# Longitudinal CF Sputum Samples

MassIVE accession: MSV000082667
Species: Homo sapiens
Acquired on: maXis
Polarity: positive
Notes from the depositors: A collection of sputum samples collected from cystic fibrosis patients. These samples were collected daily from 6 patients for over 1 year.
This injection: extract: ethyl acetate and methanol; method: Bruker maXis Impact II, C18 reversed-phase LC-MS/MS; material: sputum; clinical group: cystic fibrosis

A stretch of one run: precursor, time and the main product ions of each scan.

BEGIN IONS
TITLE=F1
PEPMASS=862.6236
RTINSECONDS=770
184.0724 72
185.0763 16
264.2685 60
282.2745 14
502.4966 21
520.5087 100
522.5179 50
523.5264 19
540.5325 65
541.5334 33
792.5942 18
793.5907 15
801.5386 15
805.5460 13
844.6340 13
858.5888 17
860.6078 14
862.6193 14
END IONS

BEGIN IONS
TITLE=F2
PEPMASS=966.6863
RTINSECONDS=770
262.2544 12
264.2683 40
282.2778 13
329.1623 12
427.2446 13
428.2347 17
628.6025 100
629.6003 13
754.5364 13
766.5733 31
766.6233 10
767.5648 14
768.5820 14
792.5800 17
793.5974 17
898.6289 13
952.7031 36
966.6819 67
END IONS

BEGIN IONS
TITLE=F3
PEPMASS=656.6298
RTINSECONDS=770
101.0572 8
137.0555 8
176.1120 6
177.0805 6
179.0714 6
183.0579 7
209.0750 6
295.1500 7
330.1706 6
343.1201 8
385.1551 6
397.1418 6
404.3368 6
426.2757 6
561.4897 6
586.5251 8
654.4100 6
656.6339 100
END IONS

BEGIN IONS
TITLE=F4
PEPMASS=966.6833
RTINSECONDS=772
264.2670 60
265.2718 12
282.2829 14
610.5806 18
612.6534 16
628.6025 89
629.6070 27
646.6342 9
708.5021 15
724.5101 10
725.5250 12
754.5191 12
766.5757 37
767.5655 24
792.5997 28
794.5753 13
952.7144 45
966.6844 100
END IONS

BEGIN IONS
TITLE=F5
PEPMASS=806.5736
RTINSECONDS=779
146.9812 28
184.0726 100
185.0755 6
603.5365 6
625.5164 22
626.5195 9
745.4920 5
749.5109 27
750.5096 8
804.5732 5
END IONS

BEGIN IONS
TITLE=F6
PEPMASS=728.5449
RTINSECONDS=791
146.9820 10
184.0729 100
337.2704 13
339.2888 25
340.2913 7
523.4740 5
542.4857 9
545.4520 7
666.4855 9
667.4841 5
669.4463 7
685.4360 13
686.4354 5
END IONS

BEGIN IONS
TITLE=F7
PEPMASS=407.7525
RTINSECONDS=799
86.0956 14
124.9998 66
143.0000 15
163.0156 32
181.0493 14
184.0720 100
185.0070 14
189.0043 16
203.0273 15
264.2649 28
331.1513 16
333.1475 25
335.1690 82
336.1751 16
337.1724 33
353.1797 16
354.1865 18
355.1892 98
END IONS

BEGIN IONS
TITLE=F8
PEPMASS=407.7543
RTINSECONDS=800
86.0974 14
124.9999 24
163.0123 43
184.0728 86
189.0053 24
203.0544 15
237.0435 15
327.1526 17
331.1332 19
333.1471 35
335.1674 100
337.1828 24
349.1545 18
353.1765 38
354.1938 18
355.1924 87
356.1949 22
365.1955 22
END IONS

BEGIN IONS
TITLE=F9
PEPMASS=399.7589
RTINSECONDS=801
184.0727 100
185.0789 19
212.9503 13
213.9524 16
256.0039 49
260.1301 11
264.2670 26
265.2722 22
274.0102 32
335.1648 54
337.2040 14
347.1813 12
353.1782 13
355.1923 14
379.2491 12
380.2556 12
388.2505 12
397.2995 14
END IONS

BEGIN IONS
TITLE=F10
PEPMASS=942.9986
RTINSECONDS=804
204.0822 45
274.0921 27
292.0996 56
366.1368 100
367.1350 27
520.5047 58
521.5201 21
538.5151 46
602.5823 45
657.2286 98
658.2401 17
659.2369 17
844.6171 20
860.9557 14
878.4705 19
926.6827 18
939.2268 20
941.4847 16
END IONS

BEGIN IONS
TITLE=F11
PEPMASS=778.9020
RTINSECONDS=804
184.0732 100
264.2727 12
337.2734 14
361.2729 26
362.2746 12
387.2863 16
389.3011 23
591.5519 14
633.3573 79
633.8568 65
634.3546 17
635.3498 13
639.5722 19
695.1802 13
770.4039 24
775.6393 27
776.6371 12
778.9014 28
END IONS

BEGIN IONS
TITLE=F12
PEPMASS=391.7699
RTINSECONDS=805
184.0735 56
216.9776 62
258.0452 29
264.2663 31
319.1916 33
331.2112 24
337.2012 100
338.1993 18
339.2195 22
355.2169 26
361.2474 36
361.7489 16
362.2565 25
362.7607 31
370.2520 18
371.2628 30
380.2658 21
381.2720 17
END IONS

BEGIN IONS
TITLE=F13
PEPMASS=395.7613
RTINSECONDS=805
107.0908 24
120.0581 25
163.0174 39
184.0719 32
190.9278 23
255.0650 32
255.9974 32
296.1503 24
308.1752 23
319.1951 35
327.1626 34
331.2139 89
332.2208 31
337.2041 100
338.2101 31
339.2209 24
343.1885 46
393.1351 22
END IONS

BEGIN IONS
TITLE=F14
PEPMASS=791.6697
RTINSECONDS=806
184.0727 75
185.0741 7
603.5320 19
604.5324 11
605.5475 100
606.5530 45
607.5566 12
787.6085 6
788.6145 37
789.6157 25
791.6744 8
END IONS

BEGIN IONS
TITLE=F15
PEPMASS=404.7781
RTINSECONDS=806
86.0990 39
104.1068 29
124.9990 41
163.0163 41
184.0715 27
190.9698 26
264.2678 28
319.1928 40
321.2065 34
329.1789 29
331.2183 100
335.1646 90
336.1645 24
337.1979 84
351.1619 24
353.1747 32
355.1898 56
359.1620 28
END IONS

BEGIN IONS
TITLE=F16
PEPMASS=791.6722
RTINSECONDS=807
184.0727 67
185.0742 10
339.2905 5
603.5341 22
604.5378 15
605.5488 100
606.5490 56
607.5579 10
787.6075 7
788.6124 33
789.6183 16
791.6768 13
END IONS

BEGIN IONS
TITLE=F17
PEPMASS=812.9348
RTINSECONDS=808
184.0728 100
185.0767 4
274.0918 6
292.1001 5
366.1407 9
605.5504 4
627.5328 8
629.5474 6
810.5944 6
END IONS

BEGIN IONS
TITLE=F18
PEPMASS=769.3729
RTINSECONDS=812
129.1024 21
184.0709 100
274.0969 9
366.1465 15
481.1842 11
629.5503 14
639.3682 9
648.4185 12
660.9605 11
731.9073 9
742.5612 10
745.5770 11
758.7765 10
766.1606 44
766.4091 45
766.6581 33
766.9204 24
769.3653 39
END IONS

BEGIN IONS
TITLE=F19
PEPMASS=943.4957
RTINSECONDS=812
184.0736 45
204.0949 67
274.0962 35
359.1695 39
366.1432 100
367.1379 40
520.5092 51
521.5105 35
569.2313 34
627.5280 34
657.2433 92
658.2458 43
820.8035 33
838.1705 40
940.3370 31
941.0390 33
941.5029 38
941.6662 48
END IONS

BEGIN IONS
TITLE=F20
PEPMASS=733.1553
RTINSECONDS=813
136.0799 5
184.0727 100
185.0719 6
254.1455 5
339.2851 29
392.2919 7
589.5516 8
591.5731 7
632.3754 6
652.6609 5
658.2931 6
668.3898 6
669.6221 5
687.9692 5
690.8038 6
722.6567 5
731.6037 12
733.1615 8
END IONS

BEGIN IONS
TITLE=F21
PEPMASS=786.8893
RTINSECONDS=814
184.0732 100
185.0750 12
261.9739 10
366.1343 22
367.1412 10
420.0591 17
502.4982 10
603.5351 57
604.5362 33
605.5459 81
606.5492 11
632.8420 14
641.8557 10
665.4623 9
677.4515 8
711.1431 12
743.9847 9
784.5862 10
END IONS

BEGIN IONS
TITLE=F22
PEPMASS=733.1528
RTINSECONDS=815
88.0391 7
110.0691 8
184.0726 100
274.0866 10
339.2869 22
340.2931 16
392.2901 18
530.4691 7
589.5450 13
591.5743 8
626.3227 7
643.8393 9
659.6766 7
663.8077 9
694.4091 7
716.9649 8
731.5896 11
733.1613 18
END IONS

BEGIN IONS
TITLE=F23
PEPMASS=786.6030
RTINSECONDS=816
102.0564 6
184.0716 100
185.0746 8
264.2694 14
265.2545 7
279.1469 6
352.2799 7
399.1759 7
470.3769 6
483.9530 7
576.3791 6
603.5192 10
603.8038 7
604.5477 12
605.5565 23
657.7385 7
668.8524 7
786.5978 7
END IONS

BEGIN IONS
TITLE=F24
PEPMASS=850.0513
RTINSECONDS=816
138.0531 13
184.0709 13
190.0824 9
205.0716 7
230.1116 8
380.0855 8
389.1463 8
593.3883 11
595.8454 8
609.1458 11
610.6009 8
752.6005 8
791.3768 9
807.9979 100
824.8667 8
839.9818 8
840.3886 9
850.0547 12
END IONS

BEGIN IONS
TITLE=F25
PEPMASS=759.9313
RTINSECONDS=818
140.0639 6
184.0724 100
186.0763 8
187.0850 6
204.0888 9
274.0871 10
466.7711 7
520.5140 6
521.5143 6
538.7706 6
539.2576 6
597.5701 6
615.7946 7
630.8098 6
635.2608 6
637.0948 6
702.2946 6
753.0264 6
END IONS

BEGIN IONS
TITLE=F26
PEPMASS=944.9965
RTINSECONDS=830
136.0757 22
163.0570 15
267.1200 14
267.1572 14
437.4833 14
575.9675 17
598.3439 14
606.9084 16
713.7727 19
714.8029 15
753.9059 14
762.1522 21
764.4211 15
795.7454 14
795.9695 15
812.7094 14
812.9506 15
944.9935 100
END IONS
